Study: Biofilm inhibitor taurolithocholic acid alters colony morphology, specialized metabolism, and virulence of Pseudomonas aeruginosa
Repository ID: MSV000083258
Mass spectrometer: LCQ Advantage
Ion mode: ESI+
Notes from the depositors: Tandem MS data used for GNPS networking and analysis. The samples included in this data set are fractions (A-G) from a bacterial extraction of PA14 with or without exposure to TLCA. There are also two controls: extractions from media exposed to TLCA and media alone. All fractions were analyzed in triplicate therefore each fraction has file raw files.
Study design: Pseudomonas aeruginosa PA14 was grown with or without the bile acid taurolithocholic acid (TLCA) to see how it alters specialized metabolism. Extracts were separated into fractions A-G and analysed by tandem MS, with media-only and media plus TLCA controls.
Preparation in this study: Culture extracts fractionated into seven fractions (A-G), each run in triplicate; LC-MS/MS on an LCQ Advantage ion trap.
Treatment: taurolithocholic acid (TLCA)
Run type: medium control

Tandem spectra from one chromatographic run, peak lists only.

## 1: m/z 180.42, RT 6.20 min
(162.80 1000)  (122.83 438)  (104.74 106)  (96.57 106)  (166.43 100)  (154.83 86)  (148.59 86)  (120.70 76)
(150.62 62)  (133.82 41)

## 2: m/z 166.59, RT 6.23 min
(152.54 1000)  (134.12 872)  (148.61 775)  (104.82 515)  (122.80 324)  (151.39 257)  (131.57 243)  (138.89 151)
(106.91 138)  (134.90 112)  (130.88 58)  (140.54 51)

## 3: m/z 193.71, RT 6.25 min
(161.65 1000)  (178.79 779)  (175.27 528)  (179.57 343)  (164.84 281)  (150.80 212)  (122.52 201)  (104.99 195)
(138.17 146)  (148.70 121)  (116.90 119)  (136.96 118)  (58.57 92)  (131.75 86)  (145.70 76)  (166.61 63)
(87.79 33)  (134.81 32)

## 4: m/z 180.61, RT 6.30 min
(162.79 1000)  (122.74 706)  (152.23 355)  (166.45 305)  (149.48 212)  (138.67 196)  (165.30 168)  (152.84 126)
(72.03 90)  (134.88 73)  (148.54 54)  (161.81 32)

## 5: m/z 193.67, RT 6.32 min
(179.67 1000)  (193.33 322)  (161.60 290)  (178.86 260)  (164.75 179)  (174.95 160)  (135.08 115)  (97.95 98)
(176.78 73)  (116.62 55)  (150.83 34)  (166.47 28)

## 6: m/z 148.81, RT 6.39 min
(116.68 1000)  (134.46 496)  (129.82 115)  (133.19 104)  (105.05 93)  (130.71 83)  (148.62 39)

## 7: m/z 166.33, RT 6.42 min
(134.79 1000)  (152.55 682)  (121.39 648)  (120.17 515)  (151.41 422)  (148.74 394)  (124.97 354)  (91.42 203)
(132.70 163)  (71.86 144)  (147.49 140)  (101.75 103)  (166.65 78)  (133.74 57)  (131.68 54)  (137.91 51)

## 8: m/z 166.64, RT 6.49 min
(152.62 1000)  (148.76 332)  (137.58 308)  (134.62 249)  (148.10 244)  (151.92 188)  (119.93 151)  (134.00 151)
(105.05 130)  (166.69 118)  (122.96 106)  (108.79 91)  (139.09 83)  (130.69 76)  (153.38 74)  (94.61 64)
(120.63 40)

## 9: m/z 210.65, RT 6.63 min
(148.89 1000)  (192.69 364)  (178.76 265)  (182.72 214)  (174.79 176)  (166.81 146)  (132.68 131)  (127.61 126)
(173.75 124)  (195.19 123)  (150.60 109)  (161.74 98)  (146.98 59)  (140.96 50)  (196.02 44)  (164.87 33)
(154.62 19)  (194.52 19)

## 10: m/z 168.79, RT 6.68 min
(150.73 1000)  (149.81 413)  (136.85 270)  (153.93 178)  (154.69 177)  (135.67 147)  (122.95 122)  (151.62 109)
(70.64 104)  (108.77 95)  (106.92 77)  (169.03 70)  (124.82 62)  (94.60 61)  (142.53 39)  (132.52 35)
(110.64 30)

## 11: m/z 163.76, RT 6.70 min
(149.71 1000)  (133.67 271)  (131.69 231)  (106.82 204)  (135.97 163)  (79.03 148)  (130.65 146)  (144.91 120)
(148.61 97)  (72.78 88)  (161.65 80)  (89.70 75)  (117.78 69)  (163.80 67)  (86.71 51)  (82.75 46)
(118.68 45)  (132.82 32)  (103.66 26)  (88.33 19)  (145.57 19)

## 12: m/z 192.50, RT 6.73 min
(174.86 1000)  (164.82 399)  (145.53 382)  (177.46 320)  (159.26 305)  (104.75 190)  (192.68 183)  (149.01 168)
(178.72 108)  (173.77 38)

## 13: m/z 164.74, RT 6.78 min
(149.61 1000)  (133.83 317)  (119.74 306)  (132.83 183)  (150.51 140)  (122.56 127)  (154.65 95)  (131.97 92)
(117.52 75)  (146.67 69)  (105.56 65)  (108.90 57)  (134.92 50)  (137.70 46)  (104.55 43)  (164.66 34)
(120.79 22)

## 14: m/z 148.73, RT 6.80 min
(116.61 1000)  (134.52 455)  (129.93 426)  (120.57 187)  (130.59 173)  (107.63 64)  (114.64 37)

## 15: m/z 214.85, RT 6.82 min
(157.65 1000)  (126.74 194)  (196.89 187)  (108.62 105)  (179.90 69)  (178.62 60)  (164.72 37)  (175.34 36)
(140.65 27)

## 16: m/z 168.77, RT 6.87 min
(150.68 1000)  (136.83 247)  (154.28 198)  (107.04 136)  (108.79 113)  (149.63 112)  (90.77 80)  (140.36 65)
(132.86 53)  (148.60 38)  (124.60 25)  (126.38 25)

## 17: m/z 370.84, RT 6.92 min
(354.84 1000)  (240.40 147)  (356.44 100)  (305.27 18)

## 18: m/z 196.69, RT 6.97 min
(163.68 1000)  (181.50 721)  (164.66 119)  (178.61 94)  (182.20 46)  (82.89 42)  (176.85 28)  (183.38 20)
(179.40 20)  (161.04 14)  (133.51 12)

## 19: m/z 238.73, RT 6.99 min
(162.78 1000)  (220.63 288)  (194.81 221)  (202.96 164)  (104.71 128)  (162.06 93)  (224.55 75)  (197.21 53)
(208.01 42)

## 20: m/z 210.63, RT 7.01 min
(195.15 1000)  (148.88 703)  (177.68 586)  (193.18 355)  (182.76 247)  (179.04 246)  (181.66 229)  (196.57 161)
(136.89 156)  (152.97 140)  (114.64 82)  (78.86 79)  (184.02 78)  (210.99 70)  (163.92 42)

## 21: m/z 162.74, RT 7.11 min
(120.79 1000)  (106.72 660)  (144.85 641)  (129.56 581)  (131.72 529)  (130.59 506)  (118.21 486)  (118.91 470)
(147.82 225)  (145.77 220)  (115.99 219)  (89.71 217)  (143.63 158)  (102.51 146)  (134.55 138)  (148.65 69)
(105.13 62)

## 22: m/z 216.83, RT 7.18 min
(198.68 1000)  (197.53 243)  (154.66 234)  (203.62 205)  (171.52 141)  (201.67 104)  (108.94 93)  (180.76 90)
(172.92 80)  (110.91 78)  (142.65 73)  (94.99 71)  (140.74 59)  (115.66 51)  (186.97 48)

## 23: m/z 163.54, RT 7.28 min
(149.62 1000)  (131.71 601)  (130.61 399)  (106.57 385)  (118.68 329)  (133.70 298)  (148.59 238)  (134.85 178)
(104.93 120)  (145.01 106)  (88.80 91)  (72.94 85)  (84.82 82)  (116.76 70)  (119.78 68)  (100.74 41)
(145.92 36)

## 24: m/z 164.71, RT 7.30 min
(149.63 1000)  (133.69 741)  (150.57 552)  (131.77 542)  (104.74 227)  (105.38 208)  (117.54 170)  (132.72 143)
(118.79 125)  (120.65 122)  (122.81 105)  (164.77 90)  (89.88 70)  (147.88 68)  (146.20 19)

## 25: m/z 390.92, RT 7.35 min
(148.97 1000)  (278.77 864)  (166.83 244)  (260.69 99)  (371.83 81)  (362.15 49)  (318.25 47)  (336.71 33)
(372.88 33)  (150.23 31)  (345.66 28)  (304.93 16)  (313.77 12)

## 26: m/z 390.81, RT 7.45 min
(278.66 1000)  (148.99 914)  (166.73 609)  (352.42 196)  (165.64 135)  (260.44 94)  (344.60 85)  (257.14 79)
(259.60 66)  (112.42 51)  (147.72 25)  (285.51 12)

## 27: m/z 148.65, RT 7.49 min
(116.56 1000)  (134.66 460)  (145.69 194)  (113.73 158)  (129.55 110)  (138.87 89)  (87.82 65)  (130.67 40)
(148.86 38)  (102.46 38)  (117.91 24)

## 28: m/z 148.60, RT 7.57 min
(116.73 1000)  (134.51 469)  (130.71 346)  (116.08 303)  (129.86 225)  (120.69 69)  (148.83 38)  (104.87 31)

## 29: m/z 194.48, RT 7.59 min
(179.62 1000)  (161.59 923)  (176.79 299)  (192.73 162)  (148.75 58)  (165.62 56)  (166.75 51)  (194.22 41)
(120.79 27)  (158.87 22)

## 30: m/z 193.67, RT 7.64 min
(161.78 1000)  (179.70 488)  (179.09 327)  (164.63 198)  (174.75 193)  (176.82 71)  (150.78 33)  (148.90 25)
(190.84 20)
